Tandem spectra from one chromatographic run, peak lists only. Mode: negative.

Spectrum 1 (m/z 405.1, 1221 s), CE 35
143.0:16 197.1:6 213.1:15 223.1:5 225.1:44 226.9:7 232.2:9 239.1:6 243.2:29 250.1:17 263.2:11 269.2:18 279.0:16 281.4:10 283.0:7 286.1:18 289.1:5 291.1:9 304.9:5 306.9:12 309.0:10 311.1:6 315.1:81 319.1:11 320.2:18 331.5:8 341.0:8 345.2:24 347.5:10 357.4:5 359.1:100 361.2:50 363.0:7 369.1:14 375.5:9 387.3:41

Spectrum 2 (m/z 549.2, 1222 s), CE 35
503.3:100

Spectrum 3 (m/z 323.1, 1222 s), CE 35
95.0:2 97.0:2 100.9:15 113.0:24 115.0:1 117.0:1 118.9:5 125.0:8 129.0:2 131.0:5 137.1:1 142.9:27 155.0:3 159.0:4 161.0:100 163.0:1 167.0:5 172.8:2 179.0:12 185.0:2 197.0:2 203.1:14 215.0:4 221.0:20 227.0:1 233.1:68 235.1:5 245.2:2 251.0:3 257.0:1 263.0:5 275.0:4 277.1:9 293.2:5 305.2:42

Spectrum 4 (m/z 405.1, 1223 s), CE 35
118.3:4 145.0:8 153.1:3 161.0:3 171.0:3 181.1:5 223.2:16 225.0:13 243.0:34 261.0:3 263.2:5 269.0:4 275.1:9 283.0:7 285.1:10 289.5:3 291.5:8 294.2:4 299.2:3 300.3:11 301.3:4 304.6:3 315.4:5 316.9:5 327.0:11 333.3:22 339.1:4 341.1:11 345.2:31 358.3:35 359.2:100 361.3:11 369.3:22 377.1:12 385.3:23 387.2:6

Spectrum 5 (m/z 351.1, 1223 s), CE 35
143.0:2 161.1:1 171.1:2 178.9:3 189.1:1 245.1:2 287.2:3 305.0:100 323.2:9

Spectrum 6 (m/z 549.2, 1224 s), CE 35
341.0:1 503.2:100

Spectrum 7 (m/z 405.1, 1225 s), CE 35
125.0:13 136.0:7 137.1:14 163.0:11 168.9:7 180.9:15 191.1:12 197.0:6 219.0:7 223.1:27 224.9:38 228.1:6 229.0:9 243.1:16 275.0:9 283.2:6 285.3:28 299.1:7 301.2:11 302.7:9 305.3:30 307.2:9 315.0:82 317.3:9 319.5:13 327.3:65 329.1:17 343.1:9 345.4:13 359.2:100 361.1:27 375.2:16 377.2:14 385.2:50 387.0:32 388.3:13

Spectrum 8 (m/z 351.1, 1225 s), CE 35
113.0:2 143.0:2 160.9:1 179.1:2 244.9:2 287.0:3 305.0:100 307.2:1 323.1:6

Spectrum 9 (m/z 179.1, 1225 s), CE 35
81.0:7 88.1:7 88.8:14 89.9:47 101.8:6 112.8:21 114.1:11 115.9:10 120.1:19 121.8:8 126.2:9 131.9:25 136.1:41 137.9:16 142.1:4 144.0:46 150.0:6 152.0:28 162.1:100 162.9:52 165.0:7

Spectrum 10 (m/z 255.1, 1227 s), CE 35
75.0:15 88.9:3 102.0:1 119.0:2 143.0:2 149.1:1 160.9:3 179.0:100 209.0:1 211.1:6 237.0:3

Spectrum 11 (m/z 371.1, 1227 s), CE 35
191.0:2 323.2:14 324.3:15 325.1:100 343.2:1 353.1:1

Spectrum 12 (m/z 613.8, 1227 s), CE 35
271.2:9 306.1:3 317.3:20 333.3:4 340.8:14 365.3:17 369.1:7 387.1:10 405.2:15 433.2:100 435.1:7 450.3:4 452.2:7 481.3:6 482.6:15 484.3:31 493.8:8 523.2:10 524.2:19 525.4:9 537.1:3 544.8:19 545.4:6 549.3:11 552.1:24 567.3:6 568.2:7 569.4:6 570.4:46 575.4:9 576.2:32 593.4:7 595.4:53 596.2:19

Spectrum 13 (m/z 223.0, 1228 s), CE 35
115.0:27 123.1:20 134.9:41 161.0:8 163.0:21 168.1:9 177.2:100 187.2:64 195.1:46 203.2:19 208.5:24

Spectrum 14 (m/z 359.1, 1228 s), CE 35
123.2:7 127.9:6 134.9:8 143.2:18 151.1:8 160.8:5 165.3:12 176.8:8 179.0:100 186.2:8 195.1:12 197.1:23 223.0:19 230.3:13 241.2:7 243.0:6 251.2:11 263.2:9 264.2:16 264.9:10 269.2:34 272.1:8 275.4:8 283.0:9 284.4:6 287.2:7 297.2:9 299.1:8 313.2:19 315.2:37 318.1:17 322.2:7 323.2:47 329.3:10 339.2:19 341.0:41

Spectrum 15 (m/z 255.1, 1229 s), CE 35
74.9:15 87.0:1 118.9:3 143.0:3 148.8:2 160.9:2 164.9:2 178.9:100 195.0:2 211.0:7 218.9:1 220.4:1 237.1:3

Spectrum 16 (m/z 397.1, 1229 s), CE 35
120.7:2 160.9:2 186.0:5 219.1:6 236.9:19 239.2:3 247.9:3 251.0:2 254.9:5 272.2:6 279.3:1 281.3:4 283.3:5 289.1:2 291.1:4 303.1:4 306.9:3 308.1:2 309.2:27 311.2:5 323.1:100 325.2:34 335.3:6 339.4:1 343.0:4 351.5:3 352.7:21 353.3:45 355.0:19 365.1:4 369.1:5 381.0:7

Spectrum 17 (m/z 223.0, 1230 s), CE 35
130.9:5 150.8:29 163.2:5 167.0:5 177.0:100 179.1:9 180.8:8 194.9:5 203.0:19 204.9:6 223.1:7

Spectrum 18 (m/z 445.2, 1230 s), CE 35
179.0:2 265.1:100 266.3:2 335.6:2 341.2:3 355.2:2 381.0:2 384.2:1 396.8:2 399.1:9 400.2:4 401.3:1 427.1:4

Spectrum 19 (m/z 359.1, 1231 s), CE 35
120.8:5 129.0:4 143.1:10 153.1:5 161.0:5 164.0:6 164.9:5 177.0:10 177.9:5 179.0:100 196.9:23 223.0:8 236.8:6 238.2:9 242.5:6 250.4:9 253.0:4 258.3:11 261.2:5 262.2:7 268.0:6 269.0:15 273.0:13 275.5:6 297.2:8 299.2:9 313.2:31 314.1:20 315.4:7 317.2:6 322.5:19 323.3:45 329.6:9 331.2:13 340.4:4 341.2:43

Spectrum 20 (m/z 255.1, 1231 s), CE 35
74.9:22 88.9:1 119.0:1 131.0:1 143.0:2 161.0:6 165.1:1 179.0:100 193.1:1 209.0:2 211.2:3 227.1:1 237.2:2

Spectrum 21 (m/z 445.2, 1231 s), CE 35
161.1:2 179.1:2 239.1:1 263.0:2 265.2:100 282.9:2 323.2:2 341.2:3 354.1:1 368.1:3 399.1:4 400.3:1 401.4:2 414.9:2 427.2:2

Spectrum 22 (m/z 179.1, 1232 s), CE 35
88.0:14 89.0:33 89.8:12 94.3:5 101.8:6 113.1:7 114.1:59 118.8:30 119.9:37 124.1:22 130.9:29 132.1:12 136.1:91 144.0:42 152.2:13 162.2:100 163.0:40

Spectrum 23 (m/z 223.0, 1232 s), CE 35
100.9:15 111.3:5 116.0:3 151.1:25 158.9:5 162.9:5 177.0:92 180.2:6 194.9:5 203.0:100

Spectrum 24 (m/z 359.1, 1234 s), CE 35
107.0:11 144.0:8 149.1:4 158.9:11 161.0:7 163.9:7 165.1:7 167.0:5 179.0:100 190.9:4 223.2:37 226.9:6 233.2:7 235.2:4 238.8:28 249.1:4 257.1:4 263.1:22 269.2:13 271.5:7 284.9:6 287.1:4 296.8:4 298.9:13 304.4:4 313.3:17 315.1:26 317.3:8 322.6:26 323.3:26 324.1:10 329.3:16 331.0:4 339.3:8 340.9:28 341.5:17

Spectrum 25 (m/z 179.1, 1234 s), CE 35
70.9:5 88.9:35 90.1:3 101.7:15 104.9:13 105.8:8 116.3:10 119.2:23 133.1:11 136.0:43 143.9:73 152.9:5 161.9:100 163.0:50

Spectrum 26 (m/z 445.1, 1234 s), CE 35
179.0:4 265.2:100 337.2:2 339.3:1 341.2:2 355.0:2 369.1:1 372.5:1 381.0:3 385.2:2 399.0:7 400.4:2 401.3:2 414.5:1 417.3:2 426.4:1 427.2:1

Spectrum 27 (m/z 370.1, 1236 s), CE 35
323.2:18 324.2:100 353.1:1

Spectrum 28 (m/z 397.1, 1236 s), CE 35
125.0:1 221.2:2 222.8:3 245.2:1 293.3:3 301.0:2 307.2:3 317.0:1 322.5:5 323.2:100 351.0:59 353.3:3 369.2:9 379.2:2

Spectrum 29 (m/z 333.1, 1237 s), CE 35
112.9:1 125.0:2 131.0:1 161.0:2 167.1:1 171.0:1 179.1:1 199.2:1 209.0:3 259.1:1 261.1:1 287.0:100 289.1:2 305.2:2 315.3:1

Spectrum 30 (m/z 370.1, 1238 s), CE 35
244.2:1 323.1:18 324.1:100 352.5:1

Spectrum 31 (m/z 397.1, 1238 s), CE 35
217.2:1 233.0:1 234.9:2 262.9:1 291.1:2 307.2:1 321.1:2 323.2:100 325.2:3 337.1:2 351.1:61 353.1:2 369.2:6 379.2:2

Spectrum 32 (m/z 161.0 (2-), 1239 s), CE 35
56.8:28 58.9:13 70.8:15 73.2:5 74.8:14 82.9:10 84.7:7 89.0:21 96.9:41 99.0:100 100.9:39 102.8:3 112.9:95 114.9:10 117.0:53 129.0:5 130.9:59 133.0:8 140.9:19 143.0:46

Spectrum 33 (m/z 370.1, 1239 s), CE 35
161.0:1 323.1:36 324.2:100 352.1:1 353.0:1

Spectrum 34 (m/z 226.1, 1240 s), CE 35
138.2:2 139.9:6 154.1:7 164.5:2 166.1:2 179.3:22 180.0:100 181.2:3 182.0:7 208.0:5

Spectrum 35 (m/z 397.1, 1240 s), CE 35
120.9:1 233.4:1 235.2:3 252.9:1 293.0:1 323.2:100 351.0:48 353.2:2 369.2:5

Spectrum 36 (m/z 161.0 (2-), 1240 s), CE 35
56.9:13 70.9:15 83.0:11 96.8:11 98.9:97 100.9:100 112.9:86 117.0:9 129.2:5 131.1:43 133.1:38 143.0:83

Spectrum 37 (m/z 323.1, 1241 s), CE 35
97.0:3 100.9:14 102.0:4 113.0:36 113.9:19 118.9:11 126.0:6 130.9:8 132.2:4 142.9:18 144.0:21 156.1:5 160.9:63 162.0:61 167.9:7 179.0:15 179.9:16 197.1:3 203.2:7 204.1:9 216.1:12 222.0:14 233.1:34 234.1:100 235.2:4 236.0:10 250.0:5 257.7:4 263.1:3 264.1:7 276.1:15 278.1:19 280.1:8 294.1:4 305.3:6 306.2:83

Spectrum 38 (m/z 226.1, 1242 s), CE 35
117.6:1 126.1:1 127.9:1 129.1:1 137.0:2 138.1:1 142.0:2 150.9:2 154.0:4 164.1:2 177.9:2 179.1:27 180.0:100 182.1:6 183.9:1 208.3:1

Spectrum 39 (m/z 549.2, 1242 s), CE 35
370.2:2 503.2:6 504.2:100 531.9:2

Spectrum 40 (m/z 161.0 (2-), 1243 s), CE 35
57.0:3 58.8:9 69.0:1 70.8:9 72.9:7 74.9:2 80.7:3 82.8:5 85.1:5 87.1:6 89.0:19 98.9:100 100.9:41 113.0:36 115.0:12 117.1:4 118.6:4 125.0:13 128.9:6 131.0:42 133.0:4 141.1:12 143.0:47

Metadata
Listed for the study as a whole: food metagenome, blank sample
Instrument: LTQ-FT (Thermo Fisher Scientific)
Sample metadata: food: Honey; organism: food metagenome
Study: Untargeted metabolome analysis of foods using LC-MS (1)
